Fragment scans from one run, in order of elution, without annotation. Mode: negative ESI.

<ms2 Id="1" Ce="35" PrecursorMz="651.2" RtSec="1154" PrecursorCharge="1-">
<masses>325.0 599.3</masses>
<heights>1.000 0.046</heights>
</ms2>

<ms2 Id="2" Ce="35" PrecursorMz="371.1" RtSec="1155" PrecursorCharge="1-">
<masses>163.0 209.0 325.0</masses>
<heights>0.088 0.149 1.000</heights>
</ms2>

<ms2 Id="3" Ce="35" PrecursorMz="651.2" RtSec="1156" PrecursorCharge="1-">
<masses>325.0 599.3</masses>
<heights>1.000 0.036</heights>
</ms2>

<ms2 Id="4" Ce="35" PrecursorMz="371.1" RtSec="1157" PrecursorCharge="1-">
<masses>163.1 209.0 324.9</masses>
<heights>0.070 0.177 1.000</heights>
</ms2>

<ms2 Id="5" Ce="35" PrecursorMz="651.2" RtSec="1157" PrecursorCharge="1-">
<masses>325.0 599.3</masses>
<heights>1.000 0.037</heights>
</ms2>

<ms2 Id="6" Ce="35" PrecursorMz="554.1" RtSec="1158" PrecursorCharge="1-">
<masses>271.0 433.0 434.1</masses>
<heights>0.101 1.000 0.119</heights>
</ms2>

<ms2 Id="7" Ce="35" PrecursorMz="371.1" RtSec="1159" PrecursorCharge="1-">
<masses>163.0 209.0 325.0</masses>
<heights>0.086 0.209 1.000</heights>
</ms2>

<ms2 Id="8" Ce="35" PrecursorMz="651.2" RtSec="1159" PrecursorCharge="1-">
<masses>325.0 599.4</masses>
<heights>1.000 0.039</heights>
</ms2>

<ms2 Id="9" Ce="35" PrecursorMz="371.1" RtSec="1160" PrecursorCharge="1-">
<masses>163.0 209.0 210.1 325.0</masses>
<heights>0.071 0.259 0.024 1.000</heights>
</ms2>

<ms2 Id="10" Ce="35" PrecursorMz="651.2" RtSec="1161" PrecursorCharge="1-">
<masses>324.9 599.3</masses>
<heights>1.000 0.044</heights>
</ms2>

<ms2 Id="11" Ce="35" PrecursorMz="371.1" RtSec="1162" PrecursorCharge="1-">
<masses>162.9 189.1 190.1 209.0 210.0 325.0</masses>
<heights>0.066 0.021 0.024 0.241 0.025 1.000</heights>
</ms2>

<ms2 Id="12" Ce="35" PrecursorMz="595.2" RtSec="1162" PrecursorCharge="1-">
<masses>355.0 356.1 375.1 385.0 386.0 415.0 433.1 457.0 475.0 475.9 487.1 505.0 506.2 577.0</masses>
<heights>1.000 0.254 0.108 0.895 0.138 0.268 0.101 0.163 0.974 0.199 0.162 0.457 0.117 0.211</heights>
</ms2>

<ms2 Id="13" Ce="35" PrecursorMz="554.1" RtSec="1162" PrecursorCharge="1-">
<masses>271.0 433.0 434.1</masses>
<heights>0.116 1.000 0.128</heights>
</ms2>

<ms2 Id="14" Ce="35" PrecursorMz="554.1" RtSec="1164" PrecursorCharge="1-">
<masses>271.0 433.1 434.0</masses>
<heights>0.134 1.000 0.133</heights>
</ms2>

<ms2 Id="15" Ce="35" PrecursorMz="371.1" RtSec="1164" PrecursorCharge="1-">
<masses>163.0 189.0 190.0 193.9 209.0 210.1 325.0</masses>
<heights>0.093 0.058 0.100 0.021 0.481 0.045 1.000</heights>
</ms2>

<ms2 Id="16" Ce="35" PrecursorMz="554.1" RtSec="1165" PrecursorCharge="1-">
<masses>271.0 272.0 433.0 434.0</masses>
<heights>0.138 0.021 1.000 0.139</heights>
</ms2>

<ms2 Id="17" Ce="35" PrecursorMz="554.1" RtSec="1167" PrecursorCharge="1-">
<masses>271.1 433.0 434.1</masses>
<heights>0.138 1.000 0.154</heights>
</ms2>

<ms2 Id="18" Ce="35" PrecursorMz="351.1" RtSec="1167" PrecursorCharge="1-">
<masses>101.0 112.9 174.9 205.1 208.9 231.1 249.0 250.1 267.0 268.1 292.9 306.0 333.1 334.1</masses>
<heights>0.045 0.202 0.089 0.048 0.066 0.086 1.000 0.078 0.628 0.082 0.148 0.061 0.356 0.070</heights>
</ms2>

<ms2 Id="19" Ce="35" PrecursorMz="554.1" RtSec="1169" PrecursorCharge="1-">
<masses>271.0 272.1 433.0 434.1</masses>
<heights>0.129 0.024 1.000 0.156</heights>
</ms2>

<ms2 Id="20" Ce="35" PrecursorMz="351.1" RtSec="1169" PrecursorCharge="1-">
<masses>100.8 112.9 174.9 205.0 209.1 230.9 249.0 250.0 267.0 268.1 291.1 292.9 333.1 334.1</masses>
<heights>0.054 0.276 0.104 0.059 0.054 0.149 1.000 0.077 0.805 0.101 0.047 0.146 0.396 0.040</heights>
</ms2>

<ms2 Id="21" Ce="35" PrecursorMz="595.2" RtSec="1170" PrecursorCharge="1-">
<masses>355.1 356.1 385.1 386.2 415.0 457.1 458.1 475.0 476.1 487.1 505.0 506.1 577.1 578.1</masses>
<heights>0.924 0.192 0.749 0.175 0.238 0.242 0.065 1.000 0.219 0.163 0.340 0.089 0.214 0.068</heights>
</ms2>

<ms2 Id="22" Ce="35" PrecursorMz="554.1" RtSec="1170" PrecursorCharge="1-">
<masses>271.1 272.0 433.0 434.0</masses>
<heights>0.140 0.024 1.000 0.135</heights>
</ms2>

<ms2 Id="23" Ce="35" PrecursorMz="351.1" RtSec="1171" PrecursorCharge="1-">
<masses>101.0 112.9 175.0 205.0 223.0 231.1 248.9 250.0 267.0 268.0 292.8 305.9 333.0 334.1</masses>
<heights>0.065 0.333 0.095 0.084 0.045 0.175 1.000 0.104 0.856 0.114 0.164 0.063 0.379 0.081</heights>
</ms2>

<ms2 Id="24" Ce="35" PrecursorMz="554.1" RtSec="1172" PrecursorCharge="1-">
<masses>271.0 272.0 433.0 434.0</masses>
<heights>0.154 0.021 1.000 0.102</heights>
</ms2>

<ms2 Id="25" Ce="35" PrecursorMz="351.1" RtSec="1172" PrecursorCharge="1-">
<masses>101.1 112.9 175.0 205.0 223.1 231.0 249.0 250.1 267.0 268.1 291.0 292.9 306.1 333.0</masses>
<heights>0.050 0.301 0.138 0.081 0.051 0.180 1.000 0.113 0.971 0.079 0.064 0.123 0.093 0.494</heights>
</ms2>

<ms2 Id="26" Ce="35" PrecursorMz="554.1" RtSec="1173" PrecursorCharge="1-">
<masses>271.0 433.0 434.1</masses>
<heights>0.155 1.000 0.130</heights>
</ms2>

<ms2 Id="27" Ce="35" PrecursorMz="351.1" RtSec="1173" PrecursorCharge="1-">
<masses>100.9 112.9 174.9 205.1 209.0 223.0 231.0 249.0 250.0 267.0 268.1 292.9 306.0 333.1</masses>
<heights>0.076 0.232 0.099 0.062 0.058 0.052 0.140 1.000 0.078 0.878 0.108 0.093 0.056 0.311</heights>
</ms2>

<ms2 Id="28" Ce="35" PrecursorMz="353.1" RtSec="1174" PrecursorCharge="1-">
<masses>113.0 173.0 179.0 190.9 191.9 231.0 249.0 250.0 267.0 333.1</masses>
<heights>0.045 0.121 0.107 1.000 0.075 0.034 0.159 0.033 0.138 0.059</heights>
</ms2>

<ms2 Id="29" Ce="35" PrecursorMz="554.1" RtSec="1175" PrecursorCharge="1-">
<masses>271.0 433.0 434.1</masses>
<heights>0.151 1.000 0.143</heights>
</ms2>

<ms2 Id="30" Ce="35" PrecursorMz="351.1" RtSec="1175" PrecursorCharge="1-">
<masses>101.0 112.9 175.0 205.1 223.1 231.0 249.0 250.0 266.9 268.0 291.1 292.8 333.0 334.1</masses>
<heights>0.041 0.274 0.107 0.109 0.046 0.140 1.000 0.104 0.885 0.076 0.071 0.109 0.357 0.060</heights>
</ms2>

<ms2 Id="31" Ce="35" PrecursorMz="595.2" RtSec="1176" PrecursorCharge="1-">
<masses>351.1 355.1 356.2 375.1 385.1 386.1 415.1 433.1 457.0 475.0 476.1 487.1 505.0 577.1</masses>
<heights>0.109 0.997 0.186 0.147 0.860 0.158 0.312 0.137 0.190 1.000 0.224 0.190 0.363 0.246</heights>
</ms2>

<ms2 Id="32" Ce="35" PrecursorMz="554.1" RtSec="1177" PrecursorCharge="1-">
<masses>271.1 433.1 434.1</masses>
<heights>0.150 1.000 0.104</heights>
</ms2>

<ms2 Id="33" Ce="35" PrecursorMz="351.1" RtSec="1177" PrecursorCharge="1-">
<masses>101.0 113.0 175.0 205.1 231.0 249.0 250.0 267.0 268.0 290.9 292.9 306.2 333.1 334.0</masses>
<heights>0.066 0.269 0.091 0.041 0.138 1.000 0.096 0.901 0.093 0.057 0.087 0.037 0.399 0.079</heights>
</ms2>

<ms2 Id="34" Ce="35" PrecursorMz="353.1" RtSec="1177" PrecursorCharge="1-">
<masses>112.9 173.0 179.0 191.0 192.0 231.0 249.0 267.0 268.0 333.0</masses>
<heights>0.061 0.087 0.082 1.000 0.058 0.029 0.177 0.162 0.026 0.071</heights>
</ms2>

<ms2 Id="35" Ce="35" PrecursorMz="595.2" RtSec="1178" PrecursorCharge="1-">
<masses>351.2 355.1 356.2 375.0 385.1 386.2 415.1 433.0 457.0 475.0 476.0 487.0 505.0 577.0</masses>
<heights>0.135 1.000 0.180 0.184 0.795 0.161 0.274 0.214 0.258 0.967 0.233 0.174 0.341 0.240</heights>
</ms2>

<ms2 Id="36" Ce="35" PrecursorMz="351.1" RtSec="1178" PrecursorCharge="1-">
<masses>101.1 113.0 175.0 205.1 231.0 249.0 250.2 267.0 268.1 291.0 292.8 306.1 333.1 334.2</masses>
<heights>0.057 0.252 0.084 0.084 0.131 1.000 0.071 0.927 0.070 0.068 0.099 0.039 0.340 0.055</heights>
</ms2>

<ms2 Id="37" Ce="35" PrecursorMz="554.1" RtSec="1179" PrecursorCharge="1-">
<masses>271.1 272.0 433.1 434.1</masses>
<heights>0.177 0.028 1.000 0.140</heights>
</ms2>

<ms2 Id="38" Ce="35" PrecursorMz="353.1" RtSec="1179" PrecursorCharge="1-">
<masses>113.0 173.0 179.1 191.0 192.0 231.1 249.0 266.9 268.0 333.0</masses>
<heights>0.051 0.069 0.074 1.000 0.062 0.028 0.211 0.143 0.029 0.053</heights>
</ms2>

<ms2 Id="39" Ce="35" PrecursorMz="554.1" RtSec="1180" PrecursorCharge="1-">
<masses>271.0 272.0 433.1 434.2</masses>
<heights>0.181 0.024 1.000 0.129</heights>
</ms2>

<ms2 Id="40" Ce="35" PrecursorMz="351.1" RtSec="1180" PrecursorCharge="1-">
<masses>101.1 113.0 175.1 205.0 209.1 230.9 249.0 250.1 267.0 268.1 293.0 306.0 333.1 334.1</masses>
<heights>0.045 0.237 0.065 0.083 0.047 0.118 1.000 0.096 0.926 0.091 0.134 0.045 0.405 0.058</heights>
</ms2>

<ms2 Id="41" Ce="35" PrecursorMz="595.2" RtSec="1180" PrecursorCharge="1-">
<masses>351.1 355.1 356.2 375.0 385.1 386.1 415.0 433.0 457.0 475.0 476.1 487.0 505.0 577.0</masses>
<heights>0.272 0.945 0.166 0.542 0.824 0.203 0.257 0.585 0.230 1.000 0.249 0.194 0.335 0.235</heights>
</ms2>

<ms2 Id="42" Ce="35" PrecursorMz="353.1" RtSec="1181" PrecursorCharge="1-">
<masses>113.0 173.0 179.0 191.0 192.0 231.0 249.0 267.0 333.0</masses>
<heights>0.048 0.048 0.058 1.000 0.058 0.025 0.180 0.138 0.057</heights>
</ms2>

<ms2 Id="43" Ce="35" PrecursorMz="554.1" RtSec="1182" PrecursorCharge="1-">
<masses>271.0 272.0 433.0 434.1</masses>
<heights>0.192 0.025 1.000 0.152</heights>
</ms2>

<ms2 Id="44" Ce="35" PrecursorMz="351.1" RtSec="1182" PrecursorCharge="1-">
<masses>100.9 112.9 175.0 205.0 209.1 231.0 248.9 250.1 267.1 291.9 292.9 305.3 306.0 333.1</masses>
<heights>0.065 0.267 0.072 0.106 0.052 0.167 1.000 0.115 0.942 0.048 0.189 0.037 0.049 0.358</heights>
</ms2>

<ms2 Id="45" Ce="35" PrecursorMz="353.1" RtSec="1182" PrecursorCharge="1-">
<masses>112.9 173.1 179.0 191.0 192.0 249.0 267.0 333.0</masses>
<heights>0.028 0.050 0.055 1.000 0.063 0.111 0.092 0.041</heights>
</ms2>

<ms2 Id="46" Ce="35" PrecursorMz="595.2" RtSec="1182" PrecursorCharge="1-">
<masses>351.2 355.0 356.0 375.0 385.0 385.9 415.0 433.1 457.0 475.0 476.0 487.1 505.0 577.2</masses>
<heights>0.278 0.812 0.168 0.620 0.606 0.120 0.219 1.000 0.146 0.818 0.174 0.141 0.269 0.143</heights>
</ms2>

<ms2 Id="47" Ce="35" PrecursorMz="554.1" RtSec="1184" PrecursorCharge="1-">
<masses>271.0 272.0 433.0 434.1</masses>
<heights>0.196 0.031 1.000 0.145</heights>
</ms2>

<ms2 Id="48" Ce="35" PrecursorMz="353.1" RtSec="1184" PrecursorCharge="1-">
<masses>112.9 173.0 179.0 191.0 192.0 249.1 267.0 333.0</masses>
<heights>0.021 0.051 0.070 1.000 0.058 0.087 0.077 0.030</heights>
</ms2>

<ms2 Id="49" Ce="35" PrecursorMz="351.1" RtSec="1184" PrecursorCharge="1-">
<masses>101.1 112.9 174.9 209.1 231.1 249.0 250.1 267.1 268.1 293.0 294.9 306.2 333.0 334.0</masses>
<heights>0.090 0.233 0.085 0.092 0.155 1.000 0.114 0.841 0.143 0.309 0.088 0.134 0.383 0.091</heights>
</ms2>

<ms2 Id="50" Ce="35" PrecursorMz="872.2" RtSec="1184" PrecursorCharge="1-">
<masses>254.0 272.1 288.0 306.0 307.0 565.0 566.1 823.8 824.8</masses>
<heights>0.047 0.054 0.030 1.000 0.114 0.211 0.058 0.051 0.063</heights>
</ms2>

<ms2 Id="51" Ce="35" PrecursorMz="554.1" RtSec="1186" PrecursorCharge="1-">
<masses>271.0 272.1 433.1 434.1</masses>
<heights>0.200 0.032 1.000 0.112</heights>
</ms2>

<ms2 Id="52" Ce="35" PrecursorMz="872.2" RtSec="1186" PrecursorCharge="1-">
<masses>254.1 272.1 288.0 306.0 307.0 565.1 566.1 823.8 824.8 853.4</masses>
<heights>0.025 0.038 0.027 1.000 0.079 0.163 0.038 0.046 0.084 0.024</heights>
</ms2>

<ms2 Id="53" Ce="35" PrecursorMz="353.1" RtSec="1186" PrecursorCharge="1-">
<masses>173.0 178.9 190.9 191.9 249.0 267.0</masses>
<heights>0.075 0.067 1.000 0.077 0.036 0.032</heights>
</ms2>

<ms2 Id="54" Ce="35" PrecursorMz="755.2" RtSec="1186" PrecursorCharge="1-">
<masses>593.1 594.1</masses>
<heights>1.000 0.200</heights>
</ms2>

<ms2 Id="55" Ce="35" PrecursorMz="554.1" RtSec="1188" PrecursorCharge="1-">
<masses>271.0 272.1 433.0 434.0</masses>
<heights>0.247 0.031 1.000 0.151</heights>
</ms2>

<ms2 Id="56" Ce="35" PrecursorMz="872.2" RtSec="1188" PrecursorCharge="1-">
<masses>253.9 272.1 288.0 306.0 307.0 565.1 566.1 756.1 823.8 824.9 853.8</masses>
<heights>0.031 0.038 0.037 1.000 0.103 0.167 0.035 0.024 0.048 0.057 0.021</heights>
</ms2>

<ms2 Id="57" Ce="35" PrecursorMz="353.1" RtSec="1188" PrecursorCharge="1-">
<masses>173.0 179.0 191.0 192.0 249.0 267.0</masses>
<heights>0.138 0.115 1.000 0.061 0.025 0.022</heights>
</ms2>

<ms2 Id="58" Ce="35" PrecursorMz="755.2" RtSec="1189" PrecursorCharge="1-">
<masses>593.1 594.1</masses>
<heights>1.000 0.198</heights>
</ms2>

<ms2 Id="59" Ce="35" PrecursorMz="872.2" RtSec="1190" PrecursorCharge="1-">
<masses>254.0 272.0 306.0 307.1 565.0 566.0 742.9 823.7 824.8 825.8 827.3</masses>
<heights>0.033 0.022 1.000 0.124 0.253 0.043 0.031 0.114 0.097 0.028 0.023</heights>
</ms2>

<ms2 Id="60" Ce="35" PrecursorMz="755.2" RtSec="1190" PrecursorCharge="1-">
<masses>593.0 594.0</masses>
<heights>1.000 0.226</heights>
</ms2>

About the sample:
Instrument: Thermo Scientific LTQ FT
